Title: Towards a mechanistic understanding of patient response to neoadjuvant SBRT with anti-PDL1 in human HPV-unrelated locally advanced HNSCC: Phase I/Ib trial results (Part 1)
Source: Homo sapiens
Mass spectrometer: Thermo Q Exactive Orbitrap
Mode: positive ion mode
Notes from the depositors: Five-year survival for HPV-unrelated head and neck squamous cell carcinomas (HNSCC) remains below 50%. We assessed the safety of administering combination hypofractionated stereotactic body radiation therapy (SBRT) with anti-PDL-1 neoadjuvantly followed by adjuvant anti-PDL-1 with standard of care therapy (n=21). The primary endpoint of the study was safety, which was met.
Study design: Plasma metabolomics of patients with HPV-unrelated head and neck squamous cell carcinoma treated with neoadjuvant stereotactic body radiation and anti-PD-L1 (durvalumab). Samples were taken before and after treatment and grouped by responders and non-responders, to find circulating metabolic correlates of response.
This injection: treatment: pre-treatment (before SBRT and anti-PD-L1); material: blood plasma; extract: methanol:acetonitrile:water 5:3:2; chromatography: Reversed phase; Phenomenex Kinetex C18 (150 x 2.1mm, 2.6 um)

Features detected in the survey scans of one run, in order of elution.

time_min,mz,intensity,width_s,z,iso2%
2.02,223.169,2.8e4,4,-,-
2.02,772.548,2.4e4,4,-,-
2.02,133.086,2.2e4,3,-,-
2.02,181.159,2.1e4,2,-,-
2.02,120.081,1.9e4,4,-,-
2.03,344.279,1.9e5,4,-,-
2.03,83.041,1.1e5,3,-,-
2.03,146.118,7.0e4,2,-,-
2.03,191.164,6.8e4,2,-,-
2.03,296.258,6.0e4,5,-,-
2.03,310.237,6.0e4,3,-,-
2.03,155.143,5.5e4,3,-,-
2.03,137.133,5.0e4,2,-,-
2.03,108.081,4.5e4,3,-,-
2.03,358.295,3.2e4,4,-,-
2.03,224.067,3.0e4,3,-,-
2.03,193.159,3.0e4,4,-,-
2.03,452.277,2.9e4,5,-,-
2.03,835.601,2.9e4,2,-,-
2.03,95.086,2.8e4,3,-,-
2.03,156.042,2.7e4,3,-,-
2.03,229.180,2.7e4,3,-,-
2.03,187.096,2.7e4,2,-,-
2.03,129.139,2.6e4,2,-,-
2.03,214.253,2.5e4,2,-,-
2.03,367.991,2.5e4,2,-,-
2.03,283.238,2.4e4,7,-,-
2.03,355.295,2.3e4,4,-,-
2.03,328.248,2.1e4,2,-,-
2.03,175.148,1.9e4,2,-,-
2.03,281.165,1.8e4,4,-,-
2.03,791.562,1.5e4,3,-,-
2.03,268.263,6.1e4,6,-,-
2.03,330.246,4.0e4,3,-,-
2.03,796.619,3.7e4,3,-,-
2.03,143.107,3.6e4,5,-,-
2.03,394.295,3.2e4,2,-,-
2.03,336.277,3.0e4,2,-,-
2.03,830.566,2.1e4,5,-,-
2.03,479.296,1.8e4,4,-,-
2.04,370.295,2.0e5,4,1,-
2.05,269.258,1.2e5,4,1,-
2.05,450.321,8.4e4,4,-,-
2.05,233.111,5.4e4,3,-,-
2.05,432.310,5.2e4,5,1,-
2.05,340.269,4.8e4,3,-,-
2.05,109.065,4.7e4,4,-,-
2.05,426.097,4.4e4,5,-,-
2.05,83.487,1.7e4,2,-,-
2.05,81.018,1.2e4,3,-,-
2.05,83.082,4.5e4,3,-,-
2.05,195.174,3.0e4,3,-,-
2.05,233.078,1.2e4,2,-,-
2.05,467.348,1.0e4,3,-,-
2.06,158.081,7.8e3,3,-,-
2.06,111.044,7.4e3,4,-,-
2.06,279.093,1.3e5,3,1,-
2.06,302.305,2.9e4,2,-,-
2.06,177.164,2.4e4,4,-,-
2.06,255.206,9.8e3,2,-,-
2.06,256.263,6.9e3,3,-,-
2.07,251.127,9.2e4,3,1,-
2.07,463.232,5.3e4,3,-,-
2.07,526.264,5.1e4,4,1,-
2.07,308.222,4.6e4,4,1,-
2.07,209.117,3.0e4,3,-,-
2.07,192.138,2.9e4,2,-,-
2.07,396.311,2.6e4,3,-,-
2.07,451.324,2.4e4,3,-,-
2.07,798.537,2.3e4,2,-,-
2.07,414.300,2.2e4,3,-,-
2.07,72.045,1.9e4,4,-,-
2.07,593.333,1.6e4,3,-,-
2.07,766.573,1.3e4,3,-,-
2.07,817.577,1.3e4,2,-,-
2.07,272.128,1.2e4,2,-,-
2.07,371.316,9.9e3,4,-,-
2.07,818.591,9.8e3,2,-,-
2.07,258.279,7.6e3,3,-,-
2.07,381.986,7.5e3,4,-,-
2.07,327.271,6.7e3,4,-,-
2.08,327.008,2.3e4,4,-,-
2.08,311.185,1.7e4,3,-,-
2.09,153.127,5.0e3,6,-,-
2.10,119.086,3.0e4,1,-,-
2.10,387.193,2.5e4,2,-,-
2.10,190.050,1.1e4,3,-,-
2.10,194.154,7.9e3,6,-,-
2.10,145.985,7.0e3,7,-,-
2.10,132.056,6.0e3,4,-,-
2.11,300.289,6.2e4,3,1,-
2.12,460.269,2.6e5,2,1,5
2.12,432.238,2.0e5,3,1,7
2.12,130.050,1.0e5,3,-,-
2.12,393.285,5.6e4,3,1,-
2.12,437.193,5.6e4,4,1,-
2.12,225.196,5.4e4,7,1,13
2.12,119.086,4.8e4,2,-,-
2.12,282.279,4.4e4,3,-,-
2.12,295.190,4.3e4,2,-,-
2.12,453.167,4.2e4,2,1,-
2.12,422.326,3.5e4,3,1,-
2.12,421.317,3.5e4,3,-,-
2.12,376.259,3.5e4,3,-,-
2.12,305.222,2.7e4,3,-,-
2.12,172.169,2.5e4,4,-,-
2.12,177.055,2.1e4,3,-,-
2.12,281.138,1.9e4,5,-,-
2.12,316.284,1.8e4,4,-,-
2.12,135.081,1.5e4,3,-,-
2.12,488.300,1.2e4,2,-,-
2.12,249.206,7.1e3,2,-,-
2.12,299.149,6.8e3,3,-,-
2.12,742.536,5.6e3,7,-,-
2.12,183.174,5.0e3,3,-,-
2.13,372.310,7.1e4,3,1,-
2.13,304.300,5.9e4,4,1,-
2.13,298.274,1.1e4,4,-,-
2.13,718.537,4.0e3,4,-,-
2.13,299.061,5.0e3,2,-,-
2.14,81.071,9.8e3,2,-,-
2.14,201.185,5.9e3,3,-,-
2.15,248.059,4.3e3,3,-,-
2.16,212.201,1.4e5,3,1,-
2.16,302.305,2.1e4,2,-,-
2.16,258.279,1.0e4,2,-,-
2.16,179.106,8.8e3,3,-,-
2.16,459.137,8.4e3,2,-,-
2.16,314.269,4.5e3,2,-,-
2.16,223.169,4.5e3,4,-,-
2.16,147.076,4.5e3,4,-,-
2.16,95.086,3.3e3,2,-,-
2.17,256.300,1.5e5,3,1,-
2.17,398.326,9.7e4,2,1,-
2.17,105.111,2.2e4,11,-,-
2.17,358.277,1.3e4,2,-,-
2.17,341.316,9.9e3,4,-,-
2.17,137.132,9.8e3,5,-,-
2.17,296.294,9.5e3,10,-,-
2.17,119.090,3.5e3,2,-,-
2.17,278.248,2.2e5,4,1,-
2.17,448.342,2.6e4,3,1,-
2.17,96.922,7.9e3,9,-,-
2.18,285.206,7.5e3,2,-,-
2.18,108.045,4.2e3,3,-,-
2.19,302.232,1.3e4,3,-,-
2.20,279.206,3.1e4,2,-,-
2.20,318.240,3.1e4,3,-,-
2.20,298.346,2.0e4,3,-,-
2.20,352.357,2.0e4,4,-,-
2.20,195.101,1.7e4,3,-,-
2.20,261.221,1.3e4,4,-,-
2.20,149.060,8.7e3,2,-,-
2.21,386.326,8.2e3,4,-,-
2.21,357.278,1.5e4,3,-,-
2.21,295.246,1.0e4,4,-,-
2.22,793.556,5.0e3,4,-,-
2.22,315.093,4.8e3,3,-,-
2.23,310.310,5.6e3,4,-,-
2.23,160.097,4.6e3,3,-,-
2.24,281.165,4.9e4,3,1,-
2.24,112.896,1.3e4,10,-,-
2.24,316.224,9.2e3,5,-,-
2.24,100.113,8.9e3,9,-,-
2.24,186.185,7.2e3,4,-,-
2.24,342.337,6.3e3,3,-,-
2.25,294.242,5.0e4,5,-,-
2.25,795.572,8.6e3,8,-,-
2.25,824.554,7.0e3,4,-,-
2.25,831.569,6.2e3,5,-,-
2.25,119.082,7.1e3,6,-,-
2.25,170.117,6.8e3,10,-,-
2.26,450.357,2.6e4,2,-,-
2.26,83.081,1.6e4,8,-,-
2.26,271.226,1.5e4,37,-,-
2.26,85.029,6.8e3,8,-,-
2.26,153.127,5.6e3,4,-,-
2.27,343.331,1.7e4,3,-,-
2.27,140.011,8.2e3,2,-,-
2.27,99.045,6.7e3,6,-,-
2.27,206.058,5.6e3,3,-,-
2.28,320.256,6.5e4,3,1,-
2.28,267.172,5.8e4,3,-,-
2.28,263.237,2.8e4,3,-,-
2.28,209.103,6.7e3,2,-,-
2.28,172.169,6.2e3,3,-,-
2.28,228.232,6.9e3,10,-,-
2.29,235.169,1.7e4,2,-,-
2.29,390.112,1.0e4,18,-,-
2.29,151.087,7.8e3,2,-,-
2.29,169.145,7.0e3,3,-,-
2.30,332.331,4.3e4,3,1,-
2.30,82.638,1.9e4,1,-,-
2.30,163.075,1.9e4,3,-,-
2.30,136.076,1.4e4,3,-,-
2.30,119.082,1.0e4,4,-,-
2.31,296.258,1.3e5,3,1,-
2.31,318.240,3.9e4,3,-,-
2.31,253.227,2.3e4,6,-,-
2.31,200.201,1.6e4,3,-,-
